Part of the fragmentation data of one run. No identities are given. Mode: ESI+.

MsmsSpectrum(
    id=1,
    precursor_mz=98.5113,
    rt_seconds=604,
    mass=[77.9982, 87.0032, 87.9948, 88.0227, 90.9456, 95.0104, 96.0088, 97.0097],
    h=[6, 80, 9, 3, 4, 5, 100, 7]
)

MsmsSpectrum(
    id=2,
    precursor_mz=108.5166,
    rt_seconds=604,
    mass=[78.0001, 82.9958, 86.0054, 87.0037, 95.0099, 96.0079, 97.0272, 99.9472],
    h=[8, 3, 16, 100, 17, 89, 8, 3]
)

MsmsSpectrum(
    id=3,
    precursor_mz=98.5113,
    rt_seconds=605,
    mass=[76.9999, 77.9971, 87.0033, 88.0051, 90.9450, 95.0107, 96.0082],
    h=[4, 10, 100, 6, 6, 4, 82]
)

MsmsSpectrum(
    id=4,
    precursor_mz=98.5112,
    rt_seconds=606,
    mass=[77.9980, 86.0048, 87.0038, 95.0108, 96.0090, 97.0080],
    h=[8, 7, 100, 6, 85, 3]
)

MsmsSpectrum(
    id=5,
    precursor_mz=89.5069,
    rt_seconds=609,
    mass=[77.9979, 86.0073, 87.0036],
    h=[5, 9, 100]
)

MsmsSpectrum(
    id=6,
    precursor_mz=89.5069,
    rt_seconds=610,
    mass=[77.9985, 86.0069, 87.0037],
    h=[9, 10, 100]
)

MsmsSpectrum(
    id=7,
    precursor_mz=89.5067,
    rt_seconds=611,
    mass=[77.9979, 86.0062, 87.0038],
    h=[7, 9, 100]
)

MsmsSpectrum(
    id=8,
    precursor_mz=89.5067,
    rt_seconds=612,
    mass=[86.0059, 87.0037],
    h=[5, 100]
)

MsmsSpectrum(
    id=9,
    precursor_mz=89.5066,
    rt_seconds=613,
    mass=[86.0072, 87.0038],
    h=[6, 100]
)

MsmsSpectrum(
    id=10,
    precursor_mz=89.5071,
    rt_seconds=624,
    mass=[77.9942, 86.0052, 87.0034],
    h=[5, 13, 100]
)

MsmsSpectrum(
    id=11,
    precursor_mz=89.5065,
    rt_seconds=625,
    mass=[77.9995, 79.0177, 86.0044, 87.0033],
    h=[11, 4, 7, 100]
)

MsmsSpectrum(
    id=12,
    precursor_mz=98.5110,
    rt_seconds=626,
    mass=[77.9976, 82.9998, 86.0054, 87.0034, 95.0090, 96.0078, 97.0080],
    h=[9, 8, 7, 100, 8, 61, 5]
)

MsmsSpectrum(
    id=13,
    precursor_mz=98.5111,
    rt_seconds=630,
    mass=[86.0062, 87.0027, 90.9477, 96.0082],
    h=[16, 100, 4, 55]
)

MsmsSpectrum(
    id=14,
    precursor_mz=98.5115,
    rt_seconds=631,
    mass=[77.9983, 85.9920, 86.0087, 87.0043, 88.0033, 90.9446, 91.8960, 96.0086, 96.0433, 97.0072],
    h=[7, 9, 13, 98, 10, 19, 10, 100, 14, 9]
)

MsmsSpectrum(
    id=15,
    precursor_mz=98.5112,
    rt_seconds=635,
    mass=[77.9911, 82.9920, 86.9770, 87.0026, 87.1076, 93.9710, 96.0092],
    h=[17, 14, 12, 100, 5, 15, 69]
)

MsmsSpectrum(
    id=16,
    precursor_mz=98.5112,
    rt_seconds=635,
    mass=[86.0041, 86.9877, 87.0032, 93.0032, 96.0073],
    h=[10, 14, 51, 14, 100]
)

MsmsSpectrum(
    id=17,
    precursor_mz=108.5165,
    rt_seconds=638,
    mass=[87.0027, 89.9401, 95.0108, 96.0084, 97.0137, 99.9494],
    h=[100, 19, 11, 87, 15, 14]
)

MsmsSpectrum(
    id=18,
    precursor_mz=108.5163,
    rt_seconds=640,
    mass=[86.0051, 87.0049, 87.0261, 90.9035, 95.0106, 96.0082, 105.0149],
    h=[22, 23, 13, 9, 11, 100, 54]
)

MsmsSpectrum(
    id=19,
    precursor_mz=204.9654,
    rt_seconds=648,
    mass=[95.0040, 102.0541, 103.0272, 104.8675, 105.0694, 106.0527, 107.9323, 117.9356, 122.0118, 122.0952, 123.0949, 131.9722, 145.9404, 155.9567, 160.9838, 162.0068, 163.9349, 165.0721, 181.0104, 181.9478, 182.9779],
    h=[8, 5, 11, 4, 100, 10, 8, 9, 7, 34, 7, 7, 5, 7, 6, 7, 22, 6, 7, 14, 5]
)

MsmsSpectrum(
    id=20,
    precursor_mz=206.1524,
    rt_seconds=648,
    mass=[82.0260, 85.0673, 89.9464, 102.0969, 105.0695, 106.0745, 110.0560, 117.0513, 122.0972, 123.0946, 141.9519, 146.9657, 155.9723, 160.0291, 162.0265, 175.1183, 176.9621, 197.0309, 200.9434, 206.1519],
    h=[13, 21, 6, 11, 92, 12, 5, 10, 17, 7, 8, 7, 8, 7, 8, 7, 8, 6, 6, 100]
)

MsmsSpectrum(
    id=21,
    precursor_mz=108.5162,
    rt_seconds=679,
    mass=[78.1021, 86.0031, 87.0030, 88.9995, 95.0167, 96.0093, 105.0146],
    h=[5, 12, 100, 6, 10, 57, 30]
)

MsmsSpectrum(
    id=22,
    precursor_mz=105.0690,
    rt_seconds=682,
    mass=[103.0588, 105.0704],
    h=[10, 100]
)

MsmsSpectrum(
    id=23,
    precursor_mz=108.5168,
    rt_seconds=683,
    mass=[78.0064, 87.0032, 96.0079, 97.0003, 99.0150, 105.0125],
    h=[9, 100, 78, 9, 11, 10]
)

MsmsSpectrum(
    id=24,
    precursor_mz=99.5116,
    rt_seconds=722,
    mass=[74.9378, 78.9993, 79.9960, 87.9786, 88.0023, 92.9493, 93.9546, 96.0085, 97.0098, 98.0056],
    h=[7, 7, 7, 5, 32, 7, 3, 6, 100, 9]
)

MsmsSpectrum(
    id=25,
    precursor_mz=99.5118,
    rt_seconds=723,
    mass=[88.0028, 97.0087, 99.5088],
    h=[24, 100, 20]
)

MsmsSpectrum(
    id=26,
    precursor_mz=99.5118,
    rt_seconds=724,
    mass=[75.9223, 78.9967, 87.1139, 87.9901, 88.0048, 97.0082, 97.1169],
    h=[11, 13, 14, 15, 12, 100, 16]
)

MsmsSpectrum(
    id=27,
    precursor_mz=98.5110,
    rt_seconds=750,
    mass=[87.0035, 90.9462, 95.0094, 96.0088],
    h=[41, 10, 13, 100]
)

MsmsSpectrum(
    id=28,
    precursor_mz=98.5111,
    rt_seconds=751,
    mass=[86.0062, 87.0024, 87.0698, 88.0281, 88.9395, 95.0120, 96.0083],
    h=[10, 100, 10, 6, 7, 11, 70]
)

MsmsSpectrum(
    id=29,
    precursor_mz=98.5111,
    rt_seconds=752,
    mass=[86.0067, 87.0027, 95.0091, 96.0092, 97.0109],
    h=[22, 89, 17, 100, 11]
)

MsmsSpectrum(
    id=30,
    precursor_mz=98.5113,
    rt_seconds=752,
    mass=[78.0011, 87.0024, 90.9466, 96.0079],
    h=[8, 100, 4, 81]
)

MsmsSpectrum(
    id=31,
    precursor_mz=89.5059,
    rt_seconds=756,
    mass=[77.9969, 82.9958, 86.0072, 86.0503, 87.0038],
    h=[13, 4, 7, 6, 100]
)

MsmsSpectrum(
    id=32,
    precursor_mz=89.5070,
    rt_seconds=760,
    mass=[86.0821, 87.0035],
    h=[4, 100]
)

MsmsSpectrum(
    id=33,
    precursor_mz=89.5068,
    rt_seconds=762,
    mass=[77.9981, 87.0031],
    h=[3, 100]
)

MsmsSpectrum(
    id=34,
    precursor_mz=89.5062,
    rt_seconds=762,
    mass=[82.9952, 86.0039, 87.0030, 88.0033],
    h=[5, 10, 100, 7]
)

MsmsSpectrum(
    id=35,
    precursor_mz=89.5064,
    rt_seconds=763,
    mass=[77.9973, 86.0062, 87.0036],
    h=[7, 4, 100]
)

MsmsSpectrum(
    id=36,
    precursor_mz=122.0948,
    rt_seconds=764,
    mass=[90.9247, 90.9481, 97.9451, 99.9474, 105.0450, 105.0695, 106.0718, 113.9623, 122.0970],
    h=[8, 28, 6, 22, 15, 100, 20, 32, 22]
)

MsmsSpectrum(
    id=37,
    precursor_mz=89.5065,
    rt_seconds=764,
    mass=[77.9980, 86.0056, 87.0038, 87.0824, 88.0027],
    h=[17, 10, 100, 4, 4]
)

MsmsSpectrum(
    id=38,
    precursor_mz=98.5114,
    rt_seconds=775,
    mass=[78.0019, 87.0046, 90.9423, 96.0095],
    h=[11, 100, 5, 69]
)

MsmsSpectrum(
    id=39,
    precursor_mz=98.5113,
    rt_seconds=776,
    mass=[82.9946, 87.0039, 87.9999, 90.9462, 96.0097],
    h=[8, 49, 7, 15, 100]
)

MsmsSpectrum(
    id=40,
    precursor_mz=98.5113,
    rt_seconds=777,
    mass=[87.0035, 95.5108, 96.0091, 96.5078, 98.5123],
    h=[100, 9, 85, 11, 30]
)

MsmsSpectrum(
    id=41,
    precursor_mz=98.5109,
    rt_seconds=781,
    mass=[77.9971, 87.0054, 90.9540, 96.0077],
    h=[12, 39, 12, 100]
)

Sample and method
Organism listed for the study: Escherichia coli
Mass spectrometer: maXis 4G
Medium: tryptic soy broth
Extract: solid-phase extraction, methanol eluate
Material: culture supernatant
Title: AMG Bloom Attack
